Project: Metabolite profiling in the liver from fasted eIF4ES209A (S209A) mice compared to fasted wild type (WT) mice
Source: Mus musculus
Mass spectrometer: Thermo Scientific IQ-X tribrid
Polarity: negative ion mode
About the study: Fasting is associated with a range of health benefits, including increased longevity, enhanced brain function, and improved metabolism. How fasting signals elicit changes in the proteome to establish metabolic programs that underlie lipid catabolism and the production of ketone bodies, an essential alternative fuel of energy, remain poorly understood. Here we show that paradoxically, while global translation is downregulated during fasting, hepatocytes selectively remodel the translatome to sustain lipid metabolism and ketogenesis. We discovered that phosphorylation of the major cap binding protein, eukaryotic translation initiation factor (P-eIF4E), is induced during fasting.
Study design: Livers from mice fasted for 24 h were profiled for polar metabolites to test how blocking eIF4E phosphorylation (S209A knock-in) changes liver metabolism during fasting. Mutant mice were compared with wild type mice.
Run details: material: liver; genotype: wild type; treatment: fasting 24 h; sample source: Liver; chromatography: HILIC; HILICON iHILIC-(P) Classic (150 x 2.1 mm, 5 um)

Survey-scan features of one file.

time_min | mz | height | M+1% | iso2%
3.76 | 217.035 | 1.2e5 | 9 | -
3.76 | 174.077 | 1.2e5 | 7 | -
3.76 | 203.104 | 7.0e4 | - | -
3.76 | 201.088 | 5.4e4 | - | -
3.76 | 231.099 | 5.4e4 | - | -
3.76 | 230.103 | 3.2e4 | - | -
3.76 | 175.025 | 1.7e4 | - | -
3.76 | 160.040 | 1.2e4 | - | -
3.76 | 439.139 | 1.2e4 | - | -
3.79 | 130.931 | 1.7e5 | - | -
3.79 | 166.018 | 6.1e4 | - | -
3.79 | 85.029 | 5.5e4 | - | -
3.79 | 472.162 | 5.0e4 | 20 | -
3.79 | 147.066 | 4.9e4 | - | -
3.79 | 375.131 | 3.4e4 | 21 | -
3.79 | 250.039 | 3.1e4 | - | -
3.79 | 370.580 | 2.0e4 | - | -
3.79 | 133.051 | 1.3e4 | - | -
3.81 | 244.130 | 2.0e5 | 11 | -
3.81 | 150.023 | 8.6e4 | - | -
3.81 | 232.119 | 5.3e4 | - | -
3.81 | 458.160 | 4.1e4 | 23 | -
3.81 | 301.660 | 2.8e4 | 34 | -
3.81 | 742.168 | 1.8e4 | - | -
3.84 | 253.086 | 1.4e5 | - | -
3.84 | 87.045 | 1.2e5 | - | -
3.84 | 356.121 | 6.2e4 | 14 | -
3.84 | 331.077 | 4.8e4 | - | -
3.84 | 215.042 | 4.3e4 | - | -
3.84 | 354.142 | 3.7e4 | - | -
3.84 | 313.090 | 3.5e4 | - | -
3.84 | 173.020 | 3.2e4 | - | -
3.84 | 276.102 | 2.6e4 | - | -
3.84 | 130.051 | 2.5e4 | - | -
3.84 | 113.061 | 2.1e4 | - | -
3.84 | 183.016 | 2.1e4 | - | -
3.84 | 236.079 | 2.0e4 | - | -
3.84 | 264.074 | 1.7e4 | - | -
3.84 | 164.035 | 1.7e4 | - | -
3.84 | 154.051 | 1.6e4 | - | -
3.84 | 156.067 | 1.3e4 | - | -
3.84 | 150.042 | 1.3e4 | - | -
3.86 | 326.111 | 1.5e5 | 13 | -
3.86 | 477.177 | 1.4e5 | 20 | -
3.86 | 288.071 | 1.1e5 | 11 | -
3.86 | 164.072 | 9.7e4 | 11 | -
3.86 | 326.124 | 9.6e4 | 17 | -
3.86 | 107.036 | 8.3e4 | - | -
3.86 | 312.095 | 5.9e4 | - | -
3.86 | 555.168 | 5.1e4 | 22 | -
3.86 | 236.093 | 4.7e4 | - | -
3.86 | 541.172 | 3.8e4 | 24 | -
3.86 | 329.085 | 3.8e4 | - | -
3.86 | 364.066 | 3.7e4 | - | -
3.86 | 433.151 | 3.3e4 | - | -
3.86 | 249.007 | 3.1e4 | - | -
3.86 | 437.087 | 3.1e4 | - | -
3.86 | 288.120 | 3.0e4 | - | -
3.86 | 199.072 | 2.8e4 | - | -
3.86 | 370.137 | 2.7e4 | - | -
3.86 | 399.100 | 2.4e4 | - | -
3.86 | 436.195 | 2.0e4 | - | -
3.86 | 332.061 | 1.9e4 | - | -
3.86 | 455.133 | 1.9e4 | - | -
3.86 | 304.046 | 1.8e4 | - | -
3.86 | 294.084 | 1.7e4 | - | -
3.86 | 571.142 | 1.7e4 | - | -
3.86 | 347.051 | 1.4e4 | - | -
3.86 | 214.523 | 1.4e4 | - | -
3.86 | 308.125 | 1.4e4 | - | -
3.86 | 504.221 | 1.3e4 | - | -
3.89 | 140.986 | 1.4e5 | - | -
3.89 | 262.087 | 3.1e4 | - | -
3.89 | 259.130 | 1.7e4 | - | -
3.89 | 441.188 | 1.5e4 | - | -
3.89 | 231.015 | 1.3e4 | - | -
3.91 | 192.034 | 5.4e4 | - | -
3.91 | 202.072 | 3.7e4 | - | -
3.91 | 124.007 | 3.1e4 | - | -
3.91 | 227.129 | 3.0e4 | 15 | -
3.91 | 337.150 | 2.8e4 | - | -
3.91 | 269.067 | 1.8e4 | - | -
3.91 | 351.130 | 1.3e4 | - | -
3.94 | 149.046 | 2.0e5 | 6 | -
3.94 | 223.039 | 1.4e5 | 7 | -
3.94 | 139.051 | 5.7e4 | - | -
3.94 | 96.960 | 3.2e4 | - | -
3.94 | 251.104 | 2.5e4 | - | -
3.94 | 466.134 | 1.8e4 | - | -
3.94 | 255.099 | 1.7e4 | - | -
3.94 | 393.188 | 1.2e4 | - | -
3.96 | 106.981 | 1.7e4 | - | -
3.96 | 173.093 | 1.3e4 | - | -
3.96 | 153.002 | 1.3e4 | - | -
3.99 | 112.041 | 6.8e4 | - | -
3.99 | 184.073 | 4.4e4 | - | -
3.99 | 134.041 | 3.6e4 | - | -
3.99 | 157.062 | 2.6e4 | - | -
3.99 | 173.009 | 2.3e4 | - | -
3.99 | 119.037 | 1.7e4 | - | -
